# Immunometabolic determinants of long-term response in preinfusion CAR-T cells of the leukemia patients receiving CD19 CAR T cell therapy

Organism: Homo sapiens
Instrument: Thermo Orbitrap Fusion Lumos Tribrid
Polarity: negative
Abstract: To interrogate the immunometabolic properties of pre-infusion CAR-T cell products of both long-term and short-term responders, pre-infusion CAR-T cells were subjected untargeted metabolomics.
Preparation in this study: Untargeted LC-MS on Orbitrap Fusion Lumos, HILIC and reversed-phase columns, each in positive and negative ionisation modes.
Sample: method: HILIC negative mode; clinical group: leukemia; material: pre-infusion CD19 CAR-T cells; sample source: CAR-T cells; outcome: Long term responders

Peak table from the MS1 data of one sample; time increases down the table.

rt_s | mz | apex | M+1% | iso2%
375 | 159.986 | 2.9e4 | - | -
375 | 360.946 | 2.7e4 | - | -
376 | 142.020 | 2.6e5 | - | -
376 | 223.020 | 2.0e5 | 10 | -
376 | 141.023 | 6.3e4 | - | -
376 | 157.012 | 4.2e4 | - | -
376 | 334.902 | 2.6e4 | - | -
376 | 91.030 | 1.3e5 | - | -
376 | 170.007 | 3.5e4 | - | -
377 | 307.033 | 1.9e5 | - | -
377 | 141.020 | 7.6e4 | - | -
377 | 338.974 | 7.3e4 | - | -
377 | 398.941 | 3.6e4 | - | -
377 | 200.985 | 2.1e5 | - | -
377 | 367.001 | 1.7e5 | - | -
377 | 143.026 | 1.7e5 | - | -
377 | 325.016 | 1.5e5 | - | -
377 | 391.045 | 1.0e5 | - | -
377 | 308.036 | 8.6e4 | - | -
377 | 241.003 | 6.7e4 | - | -
377 | 202.982 | 6.5e4 | - | -
377 | 295.010 | 5.3e4 | - | -
377 | 368.998 | 4.7e4 | - | -
377 | 285.963 | 4.3e4 | - | -
377 | 254.020 | 4.2e4 | - | -
377 | 258.943 | 3.7e4 | - | -
377 | 424.960 | 3.1e4 | - | -
378 | 128.035 | 2.9e5 | - | -
378 | 475.058 | 2.3e5 | 15 | -
378 | 78.058 | 2.2e5 | - | -
378 | 179.003 | 2.1e5 | - | -
378 | 394.020 | 1.1e5 | - | -
378 | 220.970 | 9.8e4 | - | -
378 | 619.093 | 8.6e4 | - | -
378 | 228.004 | 8.1e4 | - | -
378 | 533.017 | 7.5e4 | - | -
378 | 431.094 | 7.3e4 | - | -
378 | 118.025 | 7.0e4 | - | -
378 | 597.110 | 6.7e4 | 19 | -
378 | 511.035 | 5.9e4 | - | -
